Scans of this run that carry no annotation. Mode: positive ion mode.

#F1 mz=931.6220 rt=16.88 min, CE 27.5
1) 931.6233, 999
2) 916.5968, 8
3) 97.0065, 6

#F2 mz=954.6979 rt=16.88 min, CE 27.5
1) 576.3608, 999
2) 577.3682, 819
3) 688.4855, 665
4) 632.4232, 654
5) 521.3062, 649
6) 520.2985, 597
7) 465.2433, 539
8) 633.4313, 514
9) 573.2645, 510
10) 517.2026, 400
11) 689.4927, 308
12) 629.3268, 239
13) 226.9518, 232
14) 464.2346, 222

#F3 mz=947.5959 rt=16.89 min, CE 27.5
1) 947.5963, 999
2) 97.0074, 20
3) 932.5684, 14
4) 226.9523, 10
5) 158.9643, 7

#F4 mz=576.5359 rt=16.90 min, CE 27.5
1) 97.0078, 999
2) 102.0919, 602
3) 133.0863, 591
4) 123.1176, 480
5) 522.1159, 460
6) 133.9497, 413
7) 495.7206, 387
8) 314.8022, 373
9) 67.0800, 368
10) 445.2047, 364
11) 143.9197, 360
12) 140.9712, 357
13) 354.3709, 351
14) 328.9113, 334

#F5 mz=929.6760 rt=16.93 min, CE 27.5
1) 578.3689, 999
2) 579.3726, 934
3) 635.4355, 700
4) 522.3071, 698
5) 634.4311, 670
6) 523.3106, 619
7) 691.4970, 609
8) 690.4933, 542
9) 577.3642, 515
10) 466.2446, 366
11) 467.2498, 349
12) 521.3029, 333
13) 580.3782, 301
14) 633.4279, 259

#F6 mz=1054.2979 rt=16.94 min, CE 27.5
1) 239.0954, 999
2) 299.0621, 996
3) 355.0704, 843
4) 359.0290, 628
5) 91.0580, 484
6) 225.0433, 453
7) 167.0558, 443
8) 285.0102, 267
9) 73.0475, 220
10) 415.0370, 200
11) 209.1027, 194
12) 415.1283, 192
13) 419.0860, 179
14) 221.0849, 159

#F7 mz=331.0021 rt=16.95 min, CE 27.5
1) 98.9848, 999
2) 159.0420, 280
3) 176.9896, 104
4) 97.0084, 62
5) 174.9927, 49
6) 80.9486, 41
7) 159.0211, 37
8) 216.0869, 34
9) 215.0840, 27
10) 97.0050, 26
11) 237.0473, 25
12) 271.1164, 20
13) 178.9026, 20
14) 272.1488, 20

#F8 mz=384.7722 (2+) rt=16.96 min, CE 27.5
1) 102.0919, 999
2) 384.7727, 513
3) 585.3760, 298
4) 123.1173, 172
5) 66.4095, 136
6) 234.1784, 117
7) 202.1076, 87
8) 284.1858, 81
9) 273.0290, 71
10) 62.0608, 60
11) 81.0706, 59
12) 184.1697, 57
13) 97.0066, 52
14) 586.3769, 51

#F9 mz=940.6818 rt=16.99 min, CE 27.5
1) 576.3613, 999
2) 577.3689, 849
3) 632.4229, 840
4) 520.2977, 801
5) 688.4860, 734
6) 521.3057, 661
7) 465.2428, 554
8) 573.2646, 545
9) 633.4314, 463
10) 517.2014, 455
11) 629.3266, 339
12) 689.4933, 312
13) 685.3893, 229
14) 461.1388, 215

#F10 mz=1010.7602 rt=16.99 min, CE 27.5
1) 102.1283, 999
2) 97.0059, 13
3) 97.0091, 12
4) 90.9772, 11

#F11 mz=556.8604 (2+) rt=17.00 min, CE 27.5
1) 226.9518, 999
2) 216.9231, 929
3) 133.0862, 300
4) 158.9644, 289
5) 90.9772, 229
6) 89.0604, 214
7) 80.9485, 119
8) 177.1126, 91
9) 198.9569, 83
10) 352.8988, 38
11) 149.1173, 36
12) 97.0059, 34
13) 371.2270, 34
14) 97.0088, 30

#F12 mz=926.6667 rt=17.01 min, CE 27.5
1) 576.3610, 999
2) 632.4235, 643
3) 577.3687, 599
4) 520.2982, 580
5) 688.4858, 572
6) 521.3060, 509
7) 465.2433, 439
8) 633.4312, 391
9) 573.2646, 320
10) 517.2020, 268
11) 464.2355, 213
12) 689.4937, 195
13) 629.3272, 176
14) 461.1390, 142

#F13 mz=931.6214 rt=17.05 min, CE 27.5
1) 931.6234, 999
2) 916.5955, 6

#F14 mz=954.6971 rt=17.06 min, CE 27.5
1) 576.3610, 999
2) 577.3688, 765
3) 520.2985, 741
4) 688.4866, 719
5) 632.4241, 714
6) 521.3063, 617
7) 573.2645, 561
8) 633.4315, 535
9) 465.2436, 521
10) 517.2026, 403
11) 629.3279, 274
12) 464.2358, 264
13) 685.3900, 262
14) 689.4943, 245

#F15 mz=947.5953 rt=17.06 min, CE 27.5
1) 947.5967, 999
2) 97.0066, 18
3) 932.5688, 8
4) 90.9773, 6

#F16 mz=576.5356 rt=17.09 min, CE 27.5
1) 97.0079, 999
2) 466.6787, 417
3) 202.1080, 382
4) 128.9536, 378
5) 407.4055, 358
6) 340.9514, 345
7) 87.8918, 334
8) 323.6668, 332
9) 143.9454, 328
10) 316.0878, 328
11) 282.2131, 323
12) 328.3041, 322

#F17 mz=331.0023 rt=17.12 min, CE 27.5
1) 98.9848, 999
2) 159.0420, 274
3) 176.9896, 120
4) 97.0060, 68
5) 80.9487, 54
6) 174.9927, 53
7) 116.9952, 31
8) 178.9022, 29
9) 97.0094, 28
10) 159.0210, 24
11) 237.0470, 21
12) 215.0831, 18
13) 275.1412, 17
14) 160.0454, 14

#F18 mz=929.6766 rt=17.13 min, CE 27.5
1) 578.3693, 999
2) 579.3732, 919
3) 635.4344, 738
4) 522.3058, 632
5) 634.4305, 564
6) 523.3101, 551
7) 466.2458, 523
8) 691.4974, 514
9) 577.3646, 476
10) 467.2499, 412
11) 690.4952, 395
12) 521.3044, 379
13) 575.2719, 357
14) 633.4288, 340

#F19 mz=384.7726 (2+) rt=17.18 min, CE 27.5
1) 102.0919, 999
2) 384.7726, 423
3) 585.3756, 319
4) 123.1173, 160
5) 202.1080, 104
6) 66.5247, 89
7) 586.3765, 77
8) 66.5227, 73
9) 62.0609, 66
10) 97.0072, 62
11) 284.1863, 61
12) 334.7287, 56
13) 193.1389, 51
14) 81.0706, 46

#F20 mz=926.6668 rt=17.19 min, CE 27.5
1) 576.3611, 999
2) 632.4236, 636
3) 577.3687, 588
4) 520.2983, 585
5) 688.4859, 580
6) 521.3062, 510
7) 465.2436, 473
8) 633.4315, 427
9) 573.2647, 319
10) 517.2023, 257
11) 464.2357, 211
12) 689.4937, 185
13) 629.3271, 169
14) 461.1391, 154

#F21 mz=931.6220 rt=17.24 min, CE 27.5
1) 931.6224, 999
2) 103.5140, 39
3) 103.5100, 22
4) 66.1805, 17
5) 97.0084, 7
6) 916.5941, 6

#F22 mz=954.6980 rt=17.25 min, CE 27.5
1) 226.9519, 999
2) 216.9232, 920
3) 576.3620, 844
4) 577.3705, 685
5) 520.2966, 668
6) 521.3065, 546
7) 465.2434, 516
8) 688.4841, 514
9) 517.2016, 480
10) 633.4293, 479
11) 573.2632, 458
12) 352.8981, 450
13) 632.4230, 350
14) 689.4931, 316

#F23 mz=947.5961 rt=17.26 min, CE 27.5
1) 947.5958, 999
2) 90.9773, 66
3) 97.0086, 49
4) 226.9524, 45
5) 158.9641, 40
6) 619.4747, 35
7) 97.0059, 35
8) 400.4559, 29
9) 569.8149, 28
10) 581.5542, 27
11) 473.9848, 27
12) 210.7523, 27
13) 922.9678, 26
14) 216.9236, 26

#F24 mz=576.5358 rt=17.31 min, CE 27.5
1) 97.0075, 999
2) 202.1077, 664
3) 102.0919, 643
4) 198.9062, 411
5) 84.0813, 400
6) 463.9659, 384
7) 321.1044, 382
8) 535.1812, 354
9) 298.2631, 353
10) 336.2438, 344
11) 302.9611, 339
12) 444.1053, 319
13) 112.9681, 315
14) 407.3421, 311

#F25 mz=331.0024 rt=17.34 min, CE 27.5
1) 98.9848, 999
2) 159.0420, 278
3) 65.9688, 146
4) 176.9897, 114
5) 174.9925, 75
6) 80.9487, 65
7) 215.0836, 56
8) 116.9952, 38
9) 178.9024, 35
10) 159.0208, 30
11) 97.0090, 27
12) 216.0867, 25
13) 97.0058, 24
14) 100.9890, 23

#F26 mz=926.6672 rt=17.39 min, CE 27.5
1) 576.3613, 999
2) 632.4242, 689
3) 577.3687, 520
4) 521.3067, 502
5) 688.4860, 484
6) 520.2983, 456
7) 633.4321, 387
8) 465.2440, 378
9) 573.2646, 342
10) 517.2030, 283
11) 464.2361, 211
12) 629.3295, 189
13) 689.4939, 163
14) 461.1394, 118

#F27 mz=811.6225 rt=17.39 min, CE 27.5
1) 66.0060, 999
2) 66.0080, 578
3) 97.0072, 564
4) 183.1130, 264
5) 226.9522, 205
6) 703.1508, 160
7) 318.0435, 155
8) 441.7271, 155
9) 719.3930, 155
10) 404.3271, 152
11) 381.9918, 151
12) 743.2170, 151
13) 680.5213, 147
14) 431.4991, 147

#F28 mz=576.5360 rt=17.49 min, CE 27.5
1) 97.0068, 999
2) 102.0920, 519
3) 111.9893, 435
4) 124.1120, 430
5) 353.0618, 404
6) 250.9174, 402
7) 89.0603, 392
8) 55.9953, 390
9) 147.0650, 386
10) 87.0981, 352

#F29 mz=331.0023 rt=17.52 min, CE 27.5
1) 98.9848, 999
2) 159.0421, 272
3) 176.9897, 117
4) 97.0065, 93
5) 80.9487, 67
6) 174.9926, 66
7) 215.0835, 39
8) 159.0210, 35
9) 216.0876, 34
10) 275.1411, 26
11) 100.9890, 26
12) 237.0476, 26
13) 97.0098, 22
14) 178.9023, 21

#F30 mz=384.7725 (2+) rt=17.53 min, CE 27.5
1) 102.0919, 999
2) 384.7726, 404
3) 585.3760, 263
4) 123.1172, 130
5) 202.1079, 123
6) 66.5224, 111
7) 234.1781, 93
8) 334.7289, 76
9) 62.0609, 69
10) 586.3783, 68
11) 81.0706, 52
12) 273.0281, 50
13) 284.1864, 49
14) 97.0066, 42

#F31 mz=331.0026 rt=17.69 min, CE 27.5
1) 98.9848, 999
2) 159.0420, 255
3) 176.9896, 130
4) 174.9927, 72
5) 100.9890, 43
6) 159.0209, 33
7) 116.9951, 28
8) 97.0063, 28
9) 216.0868, 27
10) 80.9486, 27
11) 215.0839, 26
12) 178.9024, 20
13) 237.0471, 19
14) 97.0092, 17

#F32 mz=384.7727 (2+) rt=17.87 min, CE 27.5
1) 102.0919, 999
2) 384.7729, 479
3) 585.3762, 309
4) 66.1516, 206
5) 123.1172, 200
6) 202.1080, 108
7) 62.0608, 73
8) 586.3780, 72
9) 234.1781, 69
10) 284.1859, 68
11) 128.1072, 64
12) 97.0067, 60
13) 81.0706, 51
14) 302.1965, 40

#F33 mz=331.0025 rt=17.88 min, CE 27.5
1) 98.9848, 999
2) 159.0420, 274
3) 176.9896, 110
4) 174.9924, 61
5) 80.9486, 51
6) 97.0076, 37
7) 215.0839, 32
8) 100.9888, 23
9) 135.0033, 23
10) 116.9951, 15
11) 90.9772, 15
12) 159.0213, 14
13) 276.1446, 11
14) 224.8331, 11

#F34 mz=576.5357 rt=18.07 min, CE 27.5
1) 97.0059, 999
2) 123.1172, 821
3) 102.0919, 792
4) 95.0862, 773
5) 97.0087, 727
6) 81.0707, 655
7) 121.1016, 591
8) 133.0865, 570
9) 507.9369, 527
10) 84.0816, 514
11) 83.0863, 503
12) 97.1019, 460
13) 286.7668, 435
14) 108.8815, 430

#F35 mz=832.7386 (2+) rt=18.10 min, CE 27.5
1) 355.0704, 999
2) 547.4725, 702
3) 299.0614, 658
4) 239.0952, 469
5) 359.0292, 346
6) 415.1283, 308
7) 356.0716, 275
8) 226.9514, 215
9) 133.0860, 208
10) 167.0559, 186
11) 1406.9254, 165
12) 945.4338, 160
13) 1643.8499, 156
14) 818.3457, 155

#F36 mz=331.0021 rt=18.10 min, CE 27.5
1) 98.9847, 999
2) 159.0419, 301
3) 176.9895, 117
4) 174.9926, 83
5) 80.9485, 51
6) 97.0074, 36
7) 215.0839, 33
8) 237.0469, 29
9) 100.9889, 28
10) 178.9021, 25
11) 235.0499, 21
12) 116.9952, 19
13) 159.0209, 15
14) 252.9970, 14

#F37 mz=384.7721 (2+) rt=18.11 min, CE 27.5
1) 102.0919, 999
2) 384.7723, 479
3) 585.3749, 326
4) 97.0078, 191
5) 123.1172, 189
6) 202.1080, 137
7) 586.3808, 88
8) 81.0706, 66
9) 234.1781, 62
10) 284.1858, 61
11) 62.0608, 52
12) 102.1282, 51
13) 128.1074, 49
14) 302.1964, 47

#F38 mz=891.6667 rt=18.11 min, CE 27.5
1) 823.6801, 999
2) 569.4550, 277
3) 547.4731, 166
4) 90.9773, 40
5) 88.1128, 39
6) 97.0069, 37
7) 81.0705, 28
8) 519.4423, 26
9) 541.4187, 24
10) 111.1174, 24
11) 237.2219, 22
12) 90.0919, 21
13) 575.5045, 21
14) 229.1413, 20

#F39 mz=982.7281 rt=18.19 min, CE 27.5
1) 744.5487, 999
2) 688.4860, 593
3) 573.2646, 577
4) 517.2021, 569
5) 461.1391, 500
6) 632.4234, 483
7) 629.3270, 380
8) 576.3609, 223
9) 685.3900, 218
10) 257.1177, 185
11) 408.3031, 149
12) 577.3683, 147
13) 521.3054, 136
14) 741.4520, 108

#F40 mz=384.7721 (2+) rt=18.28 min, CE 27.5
1) 102.0919, 999
2) 384.7730, 402
3) 585.3762, 306
4) 123.1173, 193
5) 66.0046, 192
6) 234.1781, 99
7) 202.1082, 92
8) 284.1862, 80
9) 586.3782, 77
10) 193.1394, 63
11) 62.0610, 60
12) 81.0706, 55
13) 66.0027, 47
14) 334.7278, 45

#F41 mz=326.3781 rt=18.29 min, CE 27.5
1) 326.3786, 999
2) 98.9848, 695
3) 159.0420, 172
4) 174.9925, 148
5) 235.0504, 39
6) 59.0500, 31
7) 88.0763, 23
8) 116.9952, 20
9) 117.0914, 17
10) 183.1023, 17
11) 153.0702, 16
12) 233.0363, 16
13) 97.0067, 16
14) 141.0313, 14

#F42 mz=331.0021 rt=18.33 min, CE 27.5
1) 98.9848, 999
2) 159.0421, 273
3) 176.9896, 141
4) 174.9926, 70
5) 100.9890, 46
6) 80.9485, 43
7) 97.0070, 36
8) 215.0834, 32
9) 159.0207, 26
10) 237.0470, 24
11) 235.0500, 24
12) 216.0871, 21
13) 116.9954, 20
14) 178.9022, 19

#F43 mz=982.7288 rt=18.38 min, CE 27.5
1) 688.4865, 999
2) 632.4235, 790
3) 744.5491, 763
4) 257.1177, 444
5) 573.2650, 347
6) 313.1802, 337
7) 461.1389, 320
8) 517.2023, 302
9) 576.3615, 261
10) 629.3276, 208
11) 685.3902, 183
12) 97.0070, 167
13) 201.0552, 130
14) 408.3036, 122

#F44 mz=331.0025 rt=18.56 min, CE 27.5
1) 98.9848, 999
2) 159.0421, 232
3) 176.9897, 112
4) 97.0072, 97
5) 174.9923, 60
6) 80.9486, 40
7) 215.0839, 31
8) 237.0470, 30
9) 116.9951, 28
10) 100.9890, 28
11) 178.9023, 24
12) 235.0502, 19
13) 159.0207, 17
14) 216.0866, 15

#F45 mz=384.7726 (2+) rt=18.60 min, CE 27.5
1) 102.0919, 999
2) 384.7728, 498
3) 585.3755, 247
4) 123.1173, 170
5) 97.0085, 123
6) 202.1075, 82
7) 234.1782, 78
8) 284.1862, 67
9) 586.3776, 59
10) 62.0609, 52
11) 273.0289, 51
12) 128.1075, 45
13) 81.0706, 42
14) 228.8102, 42

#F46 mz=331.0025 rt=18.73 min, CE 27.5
1) 98.9847, 999
2) 159.0420, 257
3) 176.9895, 116
4) 97.0077, 73
5) 174.9925, 72
6) 80.9485, 61
7) 215.0836, 42
8) 237.0473, 31
9) 216.0870, 23
10) 229.0525, 22
11) 116.9952, 19
12) 275.1410, 18
13) 100.9890, 18
14) 235.0503, 16

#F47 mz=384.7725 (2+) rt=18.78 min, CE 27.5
1) 102.0919, 999
2) 384.7727, 392
3) 585.3752, 309
4) 123.1172, 226
5) 66.4062, 139
6) 202.1080, 104
7) 62.0609, 91
8) 586.3808, 80
9) 234.1784, 68
10) 284.1863, 58
11) 193.1388, 48
12) 81.0706, 48
13) 97.0065, 46
14) 334.7284, 44

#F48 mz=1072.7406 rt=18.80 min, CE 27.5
1) 722.4340, 999
2) 834.5593, 821
3) 778.4966, 798
4) 666.3714, 543
5) 723.4418, 445
6) 667.3792, 417
7) 611.3168, 360
8) 779.5042, 283
9) 610.3088, 177
10) 835.5668, 158
11) 719.3381, 144
12) 663.2758, 138
13) 555.2537, 106
14) 775.4009, 93

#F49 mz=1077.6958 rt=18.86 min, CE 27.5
1) 1077.6967, 999
2) 1062.6698, 9

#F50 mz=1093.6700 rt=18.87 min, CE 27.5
1) 1093.6704, 999
2) 226.9524, 16
3) 1078.6434, 9
4) 158.9649, 9
5) 97.0089, 9
6) 97.0057, 8
7) 218.9210, 7
8) 915.0789, 6
9) 1014.2891, 6
10) 90.9773, 6
11) 1000.3486, 6
12) 1036.5941, 5
13) 701.6961, 5

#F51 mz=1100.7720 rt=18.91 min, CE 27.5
1) 722.4343, 999
2) 778.4963, 836
3) 834.5594, 794
4) 666.3711, 533
5) 667.3785, 434
6) 723.4412, 387
7) 779.5052, 330
8) 611.3179, 326
9) 226.9517, 301
10) 610.3066, 197
11) 352.8976, 185
12) 835.5637, 176
13) 420.8852, 175
14) 719.3377, 163

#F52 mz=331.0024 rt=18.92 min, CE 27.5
1) 98.9848, 999
2) 159.0420, 288
3) 176.9896, 143
4) 174.9925, 77
5) 80.9485, 57
6) 159.0209, 43
7) 216.0868, 34
8) 97.0082, 33
9) 178.9022, 28
10) 100.9891, 26
11) 116.9953, 26
12) 237.0471, 23
13) 275.1413, 22
14) 215.0836, 21

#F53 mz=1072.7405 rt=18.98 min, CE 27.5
1) 722.4341, 999
2) 834.5593, 830
3) 778.4966, 779
4) 666.3714, 578
5) 667.3794, 454
6) 723.4417, 406
7) 611.3168, 350
8) 779.5041, 284
9) 610.3083, 168
10) 663.2752, 143
11) 719.3374, 140
12) 835.5669, 140
13) 775.4002, 99
14) 607.2122, 88

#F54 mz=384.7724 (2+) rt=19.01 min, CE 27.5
1) 102.0919, 999
2) 384.7726, 354
3) 585.3762, 312
4) 123.1173, 187
5) 586.3788, 94
6) 202.1074, 94
7) 97.0090, 89
8) 284.1865, 77
9) 234.1778, 69
10) 81.0706, 69
11) 97.0055, 66
12) 62.0609, 59
13) 128.1073, 57
14) 273.0294, 44

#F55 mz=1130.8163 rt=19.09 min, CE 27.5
1) 892.6370, 999
2) 836.5746, 642
3) 780.5119, 259
4) 665.2913, 244
5) 257.1177, 230
6) 721.3539, 224
7) 613.3324, 215
8) 669.3953, 176
9) 609.2281, 172
10) 725.4578, 160
11) 557.2706, 138
12) 777.4163, 134
13) 781.5206, 117
14) 553.1658, 109

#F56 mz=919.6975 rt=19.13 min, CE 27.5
1) 851.7111, 999
2) 597.4863, 171
3) 575.5052, 124
4) 569.4544, 118
5) 547.4728, 90
6) 97.0080, 81
7) 88.1127, 61
8) 81.0705, 28
9) 90.9773, 25
10) 237.2218, 25
11) 95.0862, 25
12) 228.7754, 23
13) 121.1017, 21
14) 135.1169, 19

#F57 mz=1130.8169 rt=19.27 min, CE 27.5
1) 892.6376, 999
2) 836.5749, 628
3) 780.5128, 290
4) 257.1179, 222
5) 721.3534, 220
6) 613.3324, 214
7) 665.2907, 212
8) 669.3948, 196
9) 557.2701, 166
10) 609.2288, 155
11) 777.4159, 154
12) 553.1660, 149
13) 725.4567, 140
14) 781.5197, 109

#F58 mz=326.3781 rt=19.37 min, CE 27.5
1) 326.3786, 999
2) 98.9848, 496
3) 159.0420, 117
4) 174.9925, 88
5) 97.0083, 40
6) 59.0500, 36
7) 88.0763, 34
8) 117.0913, 19
9) 235.0501, 17
10) 183.1021, 17
11) 101.0965, 13
12) 116.9952, 11
13) 57.0707, 11
14) 243.1596, 10

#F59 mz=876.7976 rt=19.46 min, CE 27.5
1) 74.0972, 999
2) 65.9565, 183
3) 216.9232, 62
4) 226.9519, 39
5) 95.0861, 37
6) 97.0058, 29
7) 620.4724, 29
8) 81.0707, 26
9) 74.0608, 26
10) 264.9288, 25
11) 576.5007, 24
12) 577.5116, 23
13) 67.0551, 22
14) 604.5296, 20

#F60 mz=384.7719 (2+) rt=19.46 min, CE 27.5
1) 102.0919, 999
2) 384.7729, 344
3) 585.3755, 290
4) 123.1172, 182
5) 97.0061, 131
6) 586.3794, 97
7) 284.1864, 82
8) 62.0609, 76
9) 202.1078, 72
10) 234.1780, 65
11) 81.0705, 62
12) 334.7267, 46
13) 302.1973, 44
14) 273.0291, 40

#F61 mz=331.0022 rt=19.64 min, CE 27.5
1) 98.9848, 999
2) 159.0421, 270
3) 176.9896, 108
4) 97.0071, 89
5) 174.9925, 59
6) 80.9486, 55
7) 215.0838, 34
8) 237.0473, 31
9) 100.9890, 30
10) 178.9023, 27
11) 116.9951, 24
12) 228.7748, 23
13) 159.0211, 23
14) 216.0871, 20

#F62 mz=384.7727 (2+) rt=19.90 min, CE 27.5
1) 102.0919, 999
2) 384.7729, 529
3) 585.3755, 308
4) 123.1173, 207
5) 66.4036, 143
6) 202.1077, 117
7) 234.1785, 72
8) 586.3777, 72
9) 284.1861, 59
10) 334.7285, 57
11) 193.1390, 55
12) 62.0609, 50
13) 81.0706, 40
14) 97.0058, 40

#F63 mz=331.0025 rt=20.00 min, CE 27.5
1) 98.9848, 999
2) 159.0420, 253
3) 176.9898, 104
4) 80.9487, 56
5) 174.9927, 56
6) 97.0058, 38
7) 237.0469, 38
8) 215.0834, 25
9) 100.9889, 24
10) 97.0093, 24
11) 178.9021, 23
12) 216.0868, 20
13) 159.0208, 19
14) 116.9952, 13

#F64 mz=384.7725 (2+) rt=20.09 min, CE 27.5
1) 102.0919, 999
2) 384.7728, 392
3) 585.3767, 283
4) 123.1172, 179
5) 66.2222, 160
6) 202.1075, 111
7) 284.1860, 89
8) 234.1779, 78
9) 586.3777, 69
10) 62.0609, 52
11) 128.1073, 49
12) 81.0706, 46
13) 102.1283, 44
14) 97.0058, 35

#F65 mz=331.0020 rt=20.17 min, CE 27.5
1) 98.9848, 999
2) 159.0421, 246
3) 176.9896, 117
4) 174.9927, 65
5) 80.9486, 49
6) 97.0071, 38
7) 116.9953, 32
8) 237.0477, 27
9) 178.9027, 21
10) 100.9890, 19
11) 159.0209, 18
12) 215.0840, 17
13) 252.9971, 13
14) 141.0312, 12

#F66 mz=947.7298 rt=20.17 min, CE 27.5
1) 879.7424, 999
2) 597.4869, 218
3) 575.5046, 126
4) 625.5177, 111
5) 603.5349, 66
6) 97.0085, 50
7) 88.1127, 50
8) 90.9773, 29
9) 90.0920, 17
10) 81.0706, 17
11) 89.1161, 16
12) 879.8196, 16
13) 95.0862, 16
14) 121.1016, 15

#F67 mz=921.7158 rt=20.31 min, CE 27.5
1) 853.7269, 999
2) 597.4861, 121
3) 571.4708, 106
4) 549.4888, 93
5) 575.5042, 81
6) 599.5020, 74
7) 88.1128, 55
8) 577.5217, 43
9) 97.0074, 37
10) 94.8589, 36
11) 90.9773, 34
12) 94.8553, 24
13) 81.0705, 22
14) 90.0921, 20

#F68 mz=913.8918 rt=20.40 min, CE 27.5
1) 102.1283, 999
2) 82.9456, 56
3) 853.7278, 43
4) 80.9486, 36
5) 97.0061, 31
6) 95.0861, 24
7) 81.0705, 22
8) 855.7317, 18
9) 123.1173, 16
10) 226.9521, 14
11) 67.0550, 14
12) 97.1018, 13
13) 69.0707, 13
14) 107.0861, 13

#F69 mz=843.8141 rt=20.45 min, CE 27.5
1) 584.5622, 999
2) 97.0080, 921
3) 523.4720, 638
4) 109.1016, 391
5) 438.9621, 331
6) 761.4133, 327
7) 656.0966, 320
8) 99.9441, 312
9) 95.0863, 312
10) 300.8254, 302
11) 694.4206, 298
12) 114.9469, 284
13) 193.2275, 280
14) 93.1251, 251

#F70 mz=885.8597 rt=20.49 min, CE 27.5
1) 74.0972, 999
2) 80.9485, 87
3) 827.7108, 64
4) 97.0062, 29
5) 571.4701, 15
6) 549.4894, 10

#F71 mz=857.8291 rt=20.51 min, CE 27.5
1) 95.0862, 999
2) 97.0067, 943
3) 81.0708, 873
4) 67.0551, 837
5) 109.1017, 739
6) 85.1019, 727
7) 83.0862, 633
8) 97.1017, 591
9) 601.5197, 573
10) 574.4854, 536
11) 123.1171, 535
12) 111.1173, 528
13) 69.0707, 520
14) 575.5070, 476

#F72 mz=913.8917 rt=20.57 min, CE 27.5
1) 102.1283, 999
2) 97.0056, 40
3) 226.9521, 38
4) 97.0091, 36
5) 95.0862, 36
6) 82.9456, 29
7) 81.0706, 23
8) 216.9230, 21
9) 828.7122, 20
10) 243.9425, 16
11) 80.9485, 15
12) 121.1017, 14
13) 158.9645, 12
14) 853.7212, 12

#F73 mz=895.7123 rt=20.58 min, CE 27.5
1) 827.7115, 999
2) 571.4709, 185
3) 66.0589, 136
4) 573.4871, 95
5) 549.4911, 91
6) 66.0570, 58
7) 551.5040, 54
8) 82.9457, 53
9) 81.0706, 49
10) 91.9679, 46
11) 95.0861, 42
12) 123.1172, 36
13) 835.7557, 34
14) 97.0087, 32

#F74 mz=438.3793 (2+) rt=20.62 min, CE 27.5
1) 133.0862, 999
2) 239.1493, 972
3) 89.0604, 686
4) 65.6379, 330
5) 177.1126, 195
6) 97.0075, 148
7) 216.9233, 107
8) 80.9486, 100
9) 151.0970, 98
10) 149.1176, 96
11) 65.6399, 91
12) 90.9773, 90
13) 98.9196, 76
14) 195.1230, 73

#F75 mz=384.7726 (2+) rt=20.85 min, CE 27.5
1) 102.0919, 999
2) 384.7728, 481
3) 585.3763, 284
4) 123.1174, 166
5) 586.3782, 76
6) 202.1080, 72
7) 62.0609, 70
8) 81.0707, 63
9) 234.1783, 61
10) 284.1860, 59
11) 66.4003, 57
12) 66.3976, 55
13) 66.4061, 54
14) 97.0069, 52

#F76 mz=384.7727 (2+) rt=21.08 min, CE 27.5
1) 102.0920, 999
2) 384.7729, 406
3) 585.3770, 311
4) 123.1173, 202
5) 586.3793, 90
6) 62.0609, 89
7) 202.1075, 85
8) 66.3995, 83
9) 234.1783, 74
10) 66.4077, 56
11) 184.1705, 56
12) 81.0707, 55
13) 97.0076, 54
14) 334.7285, 50

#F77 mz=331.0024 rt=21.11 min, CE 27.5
1) 98.9847, 999
2) 159.0420, 220
3) 176.9897, 133
4) 174.9925, 77
5) 80.9486, 43
6) 178.9022, 30
7) 97.0077, 30
8) 159.0209, 30
9) 215.0834, 29
10) 116.9952, 28
11) 100.9890, 23
12) 275.1412, 21
13) 237.0474, 20
14) 141.0315, 19

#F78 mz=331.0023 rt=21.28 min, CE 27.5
1) 98.9848, 999
2) 159.0420, 265
3) 176.9897, 128
4) 80.9486, 70
5) 97.0082, 56
6) 174.9926, 55
7) 215.0834, 48
8) 159.0211, 30
9) 275.1420, 28
10) 178.9023, 27
11) 116.9951, 25
12) 216.0867, 22
13) 100.9891, 21
14) 237.0472, 18

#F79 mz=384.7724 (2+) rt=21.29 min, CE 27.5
1) 102.0919, 999
2) 384.7726, 348
3) 585.3762, 260
4) 123.1173, 163
5) 97.0085, 125
6) 202.1077, 114
7) 234.1782, 106
8) 62.0610, 85
9) 586.3773, 83
10) 193.1392, 64
11) 81.0706, 61
12) 284.1862, 59
13) 128.1073, 51
14) 97.0050, 49

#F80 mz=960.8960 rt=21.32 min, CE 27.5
1) 102.1283, 999
2) 74.0972, 30
3) 298.3472, 28
4) 97.0067, 21
5) 555.1409, 10

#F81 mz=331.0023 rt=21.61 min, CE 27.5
1) 98.9848, 999
2) 159.0420, 247
3) 176.9896, 106
4) 65.9555, 87
5) 80.9486, 64
6) 174.9924, 52
7) 97.0074, 43
8) 215.0838, 35
9) 237.0473, 31
10) 178.9023, 30
11) 116.9952, 29
12) 100.9889, 25
13) 65.9536, 21
14) 159.0211, 19

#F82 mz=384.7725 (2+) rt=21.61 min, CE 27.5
1) 102.0919, 999
2) 384.7726, 422
3) 585.3755, 258
4) 123.1172, 163
5) 66.0031, 112
6) 234.1779, 89
7) 202.1077, 82
8) 284.1855, 81
9) 586.3782, 78
10) 81.0706, 59
11) 62.0609, 59
12) 66.0051, 43
13) 97.0082, 42
14) 103.0952, 34

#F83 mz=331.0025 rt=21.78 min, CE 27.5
1) 98.9848, 999
2) 159.0420, 263
3) 176.9895, 122
4) 80.9486, 76
5) 97.0063, 73
6) 174.9929, 72
7) 178.9021, 40
8) 116.9952, 38
9) 159.0210, 34
10) 215.0839, 29
11) 100.9889, 21
12) 97.0098, 19
13) 228.7629, 17
14) 237.0473, 17

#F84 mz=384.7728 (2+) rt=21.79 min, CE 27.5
1) 102.0919, 999
2) 384.7729, 358
3) 585.3762, 307
4) 123.1172, 197
5) 202.1076, 93
6) 62.0609, 72
7) 586.3790, 64
8) 66.4024, 60
9) 66.4087, 59
10) 81.0706, 58
11) 234.1783, 56
12) 193.1387, 48
13) 284.1866, 48
14) 103.0954, 37

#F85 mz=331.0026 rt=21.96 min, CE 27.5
1) 98.9848, 999
2) 159.0421, 275
3) 176.9896, 126
4) 80.9486, 75
5) 174.9926, 62
6) 178.9022, 35
7) 116.9953, 35
8) 97.0088, 33
9) 215.0838, 33
10) 237.0470, 28
11) 100.9890, 26
12) 252.9973, 21
13) 97.0054, 21
14) 159.0206, 17

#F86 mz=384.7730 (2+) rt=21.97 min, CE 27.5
1) 102.0919, 999
2) 384.7726, 455
3) 585.3756, 336
4) 123.1173, 159
5) 66.5161, 115
6) 62.0609, 72
7) 586.3809, 70
8) 284.1859, 66
9) 202.1081, 65
10) 81.0706, 61
11) 234.1781, 58
12) 128.1072, 50
13) 273.0290, 49
14) 102.1283, 45

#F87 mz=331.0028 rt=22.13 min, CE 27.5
1) 98.9848, 999
2) 159.0421, 254
3) 176.9896, 139
4) 174.9925, 79
5) 80.9486, 53
6) 97.0058, 47
7) 215.0839, 35
8) 178.9023, 35
9) 97.0092, 34
10) 116.9953, 32
11) 237.0472, 25
12) 100.9891, 24
13) 216.0869, 24
14) 159.0208, 21

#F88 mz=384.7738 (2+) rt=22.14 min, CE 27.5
1) 102.0919, 999
2) 384.7726, 393
3) 585.3760, 320
4) 123.1172, 172
5) 66.0586, 139
6) 202.1076, 120
7) 81.0706, 72
8) 62.0609, 68
9) 284.1863, 60
10) 586.3783, 56
11) 273.0291, 52
12) 234.1781, 47
13) 102.1283, 46
14) 97.0063, 43

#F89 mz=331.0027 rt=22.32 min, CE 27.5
1) 98.9848, 999
2) 159.0421, 263
3) 176.9896, 103
4) 66.0562, 97
5) 80.9486, 93
6) 178.9023, 70
7) 174.9926, 44
8) 215.0839, 36
9) 100.9890, 35
10) 159.0210, 31
11) 216.0871, 27
12) 97.0059, 26
13) 97.0090, 20
14) 237.0470, 18

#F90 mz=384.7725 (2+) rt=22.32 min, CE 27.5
1) 102.0919, 999
2) 384.7728, 355
3) 585.3758, 293
4) 123.1173, 158
5) 66.4020, 106
6) 234.1781, 102
7) 62.0609, 89
8) 202.1080, 86
9) 81.0706, 55
10) 97.0076, 50
11) 128.1075, 41
12) 284.1858, 38
13) 586.3783, 36
14) 103.0953, 33

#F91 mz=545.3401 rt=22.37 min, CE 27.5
1) 363.1725, 999
2) 307.1097, 331
3) 423.2303, 232
4) 419.2358, 204
5) 433.2149, 88
6) 97.0082, 65
7) 251.0473, 60
8) 479.2922, 58
9) 489.2767, 57
10) 90.9773, 54
11) 367.1678, 53
12) 232.9106, 49
13) 158.9645, 47
14) 227.0471, 29

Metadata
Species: Homo sapiens
Acquired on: Thermo Q Exactive Orbitrap
Strain: TERT-hWA
Method: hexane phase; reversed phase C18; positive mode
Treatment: adipogenic differentiation cocktail
Extract: hexane phase
Time: day 6
Material: Adipocyte spheroids
Data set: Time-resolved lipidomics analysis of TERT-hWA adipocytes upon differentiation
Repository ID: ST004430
